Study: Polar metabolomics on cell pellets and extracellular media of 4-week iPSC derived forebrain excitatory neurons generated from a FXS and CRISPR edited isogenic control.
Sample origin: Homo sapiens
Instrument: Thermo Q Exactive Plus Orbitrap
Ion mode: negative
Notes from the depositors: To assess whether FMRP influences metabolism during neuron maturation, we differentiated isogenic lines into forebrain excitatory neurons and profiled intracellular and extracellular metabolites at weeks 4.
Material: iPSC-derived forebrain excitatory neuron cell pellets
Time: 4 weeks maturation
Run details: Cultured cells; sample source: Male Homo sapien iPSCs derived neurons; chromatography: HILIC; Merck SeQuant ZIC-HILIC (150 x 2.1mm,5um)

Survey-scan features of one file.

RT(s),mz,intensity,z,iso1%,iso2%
98,294.904,2.4e5,-,-,-
98,400.868,2.2e5,-,-,-
98,334.897,1.9e5,-,-,-
98,268.925,1.8e5,-,-,-
98,310.878,1.6e5,-,-,-
101,169.098,2.8e5,-,-,-
101,172.957,2.4e5,-,-,-
101,132.029,2.2e5,-,-,-
101,85.003,1.5e5,-,-,-
105,141.020,1.8e5,-,-,-
105,134.054,1.7e5,-,-,-
105,176.093,1.5e5,-,-,-
107,121.028,3.4e5,-,-,-
107,115.039,1.9e5,-,-,-
107,129.045,1.7e5,-,-,-
107,142.050,1.7e5,-,-,-
107,91.039,1.7e5,-,-,-
108,117.020,6.0e5,-,-,-
108,135.970,1.6e5,-,-,-
110,144.019,3.4e5,-,-,-
110,208.063,2.0e5,-,-,-
110,170.072,1.6e5,-,-,-
110,134.059,1.5e5,-,-,-
110,143.070,1.3e5,-,-,-
113,76.987,1.1e6,-,-,-
113,104.024,6.4e5,-,-,-
113,79.029,5.4e5,-,-,-
113,116.034,3.8e5,-,-,-
113,136.014,3.5e5,-,-,-
113,126.019,3.3e5,-,-,-
113,141.030,3.2e5,-,-,-
113,135.038,3.0e5,-,-,-
113,168.041,2.6e5,-,-,-
113,141.066,2.6e5,-,-,-
113,155.045,2.5e5,-,-,-
113,92.013,2.4e5,-,-,-
113,124.059,1.9e5,-,-,-
113,192.077,1.9e5,-,-,-
113,168.077,1.7e5,-,-,-
113,179.093,1.7e5,-,-,-
113,122.054,1.7e5,-,-,-
113,139.062,1.6e5,-,-,-
113,166.025,1.6e5,-,-,-
113,747.520,1.5e5,-,-,-
114,339.200,1.0e6,1,25,-
114,838.562,8.8e5,1,52,-
114,887.566,8.4e5,1,47,-
114,810.532,7.9e5,1,52,-
114,836.547,6.9e5,1,57,-
114,812.546,5.6e5,-,-,-
114,788.547,5.0e5,1,42,-
114,883.536,4.9e5,1,60,-
114,786.532,4.8e5,-,-,-
114,859.536,2.9e5,-,-,-
114,473.283,2.8e5,1,42,-
114,418.777,1.6e5,-,-,-
114,353.200,1.5e5,-,-,-
114,417.769,1.4e5,2,50,-
114,393.769,1.3e5,-,-,-
114,333.171,2.6e5,1,31,-
114,421.227,1.8e5,-,-,-
116,748.531,6.9e5,1,37,-
116,766.542,6.9e5,1,46,-
116,317.140,6.8e5,1,19,-
116,279.161,5.7e5,1,22,-
116,760.515,4.4e5,-,-,-
116,764.524,3.5e5,-,-,-
116,752.561,2.4e5,-,-,-
116,369.301,2.2e5,1,28,-
117,196.062,1.2e6,-,-,-
117,188.057,1.1e6,-,-,-
117,174.067,1.0e6,-,-,-
117,169.051,1.0e6,-,-,-
117,237.089,1.0e6,-,-,-
117,200.057,9.8e5,-,-,-
117,147.030,9.7e5,-,-,-
117,243.100,8.9e5,-,-,-
117,191.057,8.9e5,-,-,-
117,185.046,8.8e5,-,-,-
117,239.105,8.7e5,-,-,-
117,205.073,8.6e5,-,-,-
117,230.105,8.6e5,-,-,-
117,143.035,8.2e5,-,-,-
117,211.073,8.1e5,-,-,-
117,226.073,7.8e5,-,-,-
117,199.062,7.3e5,-,-,-
117,229.084,7.1e5,-,-,-
117,199.073,7.0e5,-,-,-
117,251.105,6.6e5,-,-,-
117,241.084,6.5e5,-,-,-
117,118.004,6.3e5,-,-,-
117,252.101,6.2e5,-,-,-
117,242.105,6.2e5,-,-,-
117,224.094,6.1e5,-,-,-
117,240.089,5.9e5,-,-,-
117,227.105,5.4e5,-,-,-
117,267.101,5.3e5,-,-,-
117,218.068,5.2e5,-,-,-
117,223.074,5.2e5,-,-,-
117,232.084,4.9e5,-,-,-
117,257.116,4.9e5,-,-,-
117,253.085,4.6e5,-,-,-
117,269.116,4.5e5,-,-,-
117,158.054,4.4e5,-,-,-
117,147.055,4.4e5,-,-,-
117,226.110,4.3e5,-,-,-
117,244.084,4.3e5,-,-,-
117,214.110,4.1e5,-,-,-
117,266.116,3.9e5,-,-,-
117,219.089,3.9e5,-,-,-
117,264.101,3.8e5,-,-,-
117,241.121,3.5e5,-,-,-
117,249.090,3.5e5,-,-,-
117,282.111,3.4e5,-,-,-
117,222.078,3.4e5,-,-,-
117,278.116,3.4e5,-,-,-
117,227.069,3.4e5,-,-,-
117,281.116,3.3e5,-,-,-
117,314.247,3.3e5,-,-,-
117,268.096,3.2e5,-,-,-
117,238.085,3.2e5,-,-,-
117,276.100,3.2e5,-,-,-
117,294.111,3.2e5,-,-,-
117,296.127,3.1e5,-,-,-
117,151.070,3.0e5,-,-,-
117,259.095,2.9e5,-,-,-
117,253.121,2.9e5,-,-,-
117,187.098,2.8e5,-,-,-
117,123.067,2.7e5,-,-,-
117,250.085,2.7e5,-,-,-
117,119.048,2.7e5,-,-,-
117,220.084,2.7e5,-,-,-
117,231.100,2.7e5,-,-,-
117,257.080,2.6e5,-,-,-
117,270.112,2.6e5,-,-,-
117,290.116,2.5e5,-,-,-
117,256.084,2.5e5,-,-,-
117,254.105,2.4e5,-,-,-
117,308.127,2.3e5,-,-,-
117,258.100,2.2e5,-,-,-
117,260.115,2.2e5,-,-,-
117,234.100,2.2e5,-,-,-
117,231.089,2.2e5,-,-,-
117,284.127,2.2e5,-,-,-
117,256.096,2.1e5,-,-,-
117,224.058,2.1e5,-,-,-
117,242.068,2.1e5,-,-,-
117,238.109,2.1e5,-,-,-
117,228.052,2.1e5,-,-,-
117,227.093,2.1e5,-,-,-
117,271.095,2.1e5,-,-,-
117,273.111,2.1e5,-,-,-
117,235.074,2.1e5,-,-,-
117,254.116,2.1e5,-,-,-
117,245.079,2.1e5,-,-,-
117,256.121,2.0e5,-,-,-
117,229.073,2.0e5,-,-,-
117,245.116,1.9e5,-,-,-
117,285.111,1.9e5,-,-,-
117,263.105,1.9e5,-,-,-
117,110.071,1.8e5,-,-,-
117,254.080,1.7e5,-,-,-
117,287.127,1.7e5,-,-,-
117,280.132,1.7e5,-,-,-
117,279.100,1.6e5,-,-,-
117,279.233,1.6e5,-,-,-
117,221.068,1.6e5,-,-,-
117,335.138,1.6e5,-,-,-
117,260.079,1.6e5,-,-,-
117,280.096,1.6e5,-,-,-
117,447.135,7.5e5,1,18,-
117,283.248,3.1e5,-,-,-
117,252.091,2.5e5,-,-,-
117,282.253,1.9e5,-,-,-
117,543.443,1.5e5,1,35,-
117,429.374,1.4e5,-,-,-
118,297.244,9.5e5,1,17,-
118,314.078,5.2e5,-,-,-
118,722.515,4.6e5,-,-,-
118,286.215,2.8e5,-,-,-
118,243.116,2.0e5,-,-,-
118,251.202,2.0e5,-,-,-
118,283.252,1.9e5,-,-,-
118,254.221,1.6e5,-,-,-
118,317.070,1.4e5,-,-,-
119,269.132,5.7e5,1,22,-
119,315.076,4.0e5,-,-,-
119,269.249,3.8e5,1,31,-
119,287.106,2.1e5,-,-,-
120,281.249,9.5e5,-,-,-
120,297.047,8.4e5,-,-,-
120,149.009,7.8e5,-,-,-
120,166.040,6.7e5,-,-,-
120,299.259,6.2e5,1,19,-
120,240.058,5.8e5,-,-,-
120,167.037,5.2e5,-,-,-
120,224.027,4.0e5,-,-,-
120,225.186,2.9e5,-,-,-
120,716.526,2.8e5,-,-,-
120,844.572,2.7e5,-,-,-
120,291.161,2.2e5,-,-,-
120,267.234,2.0e5,-,-,-
120,295.228,1.4e5,-,-,-
121,818.558,9.0e5,-,-,-
121,821.577,7.6e5,1,32,-
121,253.218,6.2e5,-,-,-
121,790.525,5.8e5,1,54,-
121,846.589,4.4e5,-,-,-
121,121.028,4.0e5,-,-,-
121,645.451,3.5e5,1,43,-
121,842.557,3.2e5,-,-,-
121,742.542,2.8e5,-,-,-
121,768.555,2.7e5,-,-,-
121,241.145,2.2e5,-,-,-
121,142.050,1.8e5,-,-,-
121,536.506,1.7e5,-,-,-
121,714.509,1.6e5,-,-,-
121,275.166,1.5e5,-,-,-
121,271.228,8.9e5,1,16,-
121,673.482,4.2e5,-,-,-
121,564.537,2.7e5,1,40,-
121,225.025,2.7e5,-,-,-
121,309.172,2.2e5,-,-,-
121,311.223,1.8e5,-,-,-
121,643.436,1.5e5,1,48,-
123,195.139,5.2e5,-,-,-
123,233.155,4.3e5,-,-,-
123,671.467,3.3e5,-,-,-
123,251.166,3.1e5,-,-,-
123,249.186,3.1e5,-,-,-
123,318.117,2.8e5,-,-,-
123,166.043,2.7e5,-,-,-
123,283.192,2.2e5,-,-,-
123,257.212,2.1e5,-,-,-
123,355.168,1.6e5,-,-,-
123,285.135,1.5e5,-,-,-
123,250.158,1.4e5,-,-,-
123,235.170,1.4e5,-,-,-
123,298.047,1.3e5,-,-,-
123,241.072,2.6e5,-,-,-
123,255.197,2.5e5,-,-,-
123,556.305,1.6e5,1,34,-
124,207.139,1.0e6,-,-,-
124,793.545,7.5e5,-,-,-
124,197.154,7.3e5,-,-,-
124,794.555,6.9e5,1,48,-
124,750.546,6.1e5,1,51,-
124,283.156,5.0e5,1,22,-
124,107.037,4.7e5,-,-,-
124,819.561,4.3e5,-,-,-
124,251.129,3.6e5,-,-,-
124,208.101,3.5e5,-,-,-
124,385.166,3.0e5,-,-,-
124,336.128,2.3e5,-,-,-
124,241.181,2.3e5,-,-,-
124,847.593,2.2e5,-,-,-
124,239.165,2.0e5,-,-,-
124,776.560,1.9e5,-,-,-
124,285.207,1.9e5,-,-,-
124,816.541,1.9e5,-,-,-
124,268.135,1.8e5,-,-,-
124,699.497,1.7e5,-,-,-
124,263.129,1.7e5,-,-,-
124,97.028,1.6e5,-,-,-
124,263.166,1.5e5,-,-,-
124,299.142,1.5e5,-,-,-
124,265.109,6.4e5,-,-,-
124,674.486,1.8e5,-,-,-
124,385.179,1.7e5,-,-,-
124,672.471,1.5e5,-,-,-
125,134.046,5.8e5,-,-,-
125,401.161,4.3e5,1,31,-
125,221.155,4.0e5,-,-,-
125,183.138,3.3e5,-,-,-
125,528.274,2.9e5,1,28,-
125,167.143,2.4e5,-,-,-
125,281.140,2.3e5,-,-,-
125,73.028,2.3e5,-,-,-
125,137.071,2.1e5,-,-,-
125,107.060,1.9e5,-,-,-
125,336.328,1.7e5,-,-,-
125,315.255,1.6e5,-,-,-
125,233.118,1.4e5,-,-,-
126,223.134,3.9e5,-,-,-
126,295.155,1.7e5,-,-,-
127,161.060,8.6e5,-,-,-
127,267.161,3.2e5,-,-,-
127,763.563,3.0e5,-,-,-
127,255.161,2.1e5,-,-,-
127,227.165,1.8e5,-,-,-
127,281.176,1.4e5,-,-,-
127,280.096,1.3e5,-,-,-
128,116.053,2.4e5,-,-,-
128,158.054,2.4e5,-,-,-
128,71.013,1.8e5,-,-,-
128,744.555,1.4e5,-,-,-
129,417.156,5.9e5,1,31,-
129,225.149,3.8e5,-,-,-
129,255.124,1.9e5,-,-,-
130,237.113,4.4e5,-,-,-
130,235.134,3.3e5,-,-,-
130,273.135,2.2e5,-,-,-
130,616.472,1.7e5,-,-,-
131,220.101,1.0e6,-,-,-
131,221.082,6.2e5,-,-,-
131,199.134,5.5e5,-,-,-
131,213.149,4.1e5,-,-,-
131,113.060,3.0e5,-,-,-
131,229.144,1.7e5,-,-,-
131,287.223,1.4e5,-,-,-
133,89.013,1.2e6,-,-,-
133,212.094,1.1e6,-,-,-
133,155.107,1.1e6,-,-,-
133,156.056,1.1e6,-,-,-
133,203.093,1.1e6,-,-,-
133,228.089,1.1e6,-,-,-
133,191.093,1.1e6,-,-,-
133,174.078,1.0e6,-,-,-
133,204.089,9.8e5,-,-,-
133,162.078,9.8e5,-,-,-
133,164.082,9.5e5,-,-,-
133,158.072,9.3e5,-,-,-
133,158.035,9.1e5,-,-,-
133,159.030,8.6e5,-,-,-
133,176.082,8.3e5,-,-,-
133,239.105,8.1e5,-,-,-
133,243.100,7.9e5,-,-,-
133,142.040,7.7e5,-,-,-
133,255.100,7.2e5,-,-,-
133,230.105,7.0e5,-,-,-
133,237.089,7.0e5,-,-,-
133,203.057,6.6e5,-,-,-
133,229.084,6.4e5,-,-,-
133,242.105,5.9e5,-,-,-
133,252.101,5.8e5,-,-,-
133,122.071,5.7e5,-,-,-
133,213.078,5.5e5,-,-,-
133,227.105,5.5e5,-,-,-
133,187.073,5.3e5,-,-,-
133,251.105,5.1e5,-,-,-
133,230.068,4.3e5,-,-,-
133,266.117,4.2e5,-,-,-
133,212.057,4.1e5,-,-,-
133,189.041,3.8e5,-,-,-
133,219.089,3.5e5,-,-,-
133,169.123,3.4e5,-,-,-
133,149.071,3.1e5,-,-,-
133,244.120,3.1e5,-,-,-
133,278.116,3.0e5,-,-,-
133,209.082,3.0e5,-,-,-
133,227.093,2.9e5,-,-,-
133,281.116,2.8e5,-,-,-
133,231.100,2.8e5,-,-,-
133,246.100,2.8e5,-,-,-
133,222.078,2.8e5,-,-,-
133,249.090,2.8e5,-,-,-
133,259.095,2.8e5,-,-,-
133,215.105,2.7e5,-,-,-
133,282.111,2.7e5,-,-,-
133,254.105,2.6e5,-,-,-
133,240.100,2.6e5,-,-,-
133,241.121,2.6e5,-,-,-
133,226.085,2.5e5,-,-,-
133,239.068,2.5e5,-,-,-
133,227.069,2.5e5,-,-,-
133,271.095,2.3e5,-,-,-
133,238.085,2.2e5,-,-,-
133,231.089,2.1e5,-,-,-
133,258.100,2.1e5,-,-,-
133,270.112,2.1e5,-,-,-
133,273.111,1.9e5,-,-,-
133,279.100,1.9e5,-,-,-
133,250.085,1.9e5,-,-,-
133,224.058,1.8e5,-,-,-
133,225.078,1.8e5,-,-,-
133,293.127,1.8e5,-,-,-
133,221.068,1.8e5,-,-,-
133,284.127,1.8e5,-,-,-
133,276.101,1.8e5,-,-,-
133,229.073,1.8e5,-,-,-
133,242.069,1.8e5,-,-,-
133,234.063,1.8e5,-,-,-
133,245.079,1.8e5,-,-,-
133,280.132,1.8e5,-,-,-
133,265.085,1.7e5,-,-,-
133,305.127,1.7e5,-,-,-
133,254.116,1.7e5,-,-,-
133,265.121,1.7e5,-,-,-
133,245.116,1.7e5,-,-,-
133,287.127,1.7e5,-,-,-
133,257.080,1.6e5,-,-,-
133,308.127,1.6e5,-,-,-
133,306.111,1.6e5,-,-,-
133,292.132,1.6e5,-,-,-
133,111.044,1.6e5,-,-,-
133,235.074,1.5e5,-,-,-
133,290.116,1.5e5,-,-,-
133,317.127,1.5e5,-,-,-
133,310.106,1.5e5,-,-,-
133,263.105,1.4e5,-,-,-
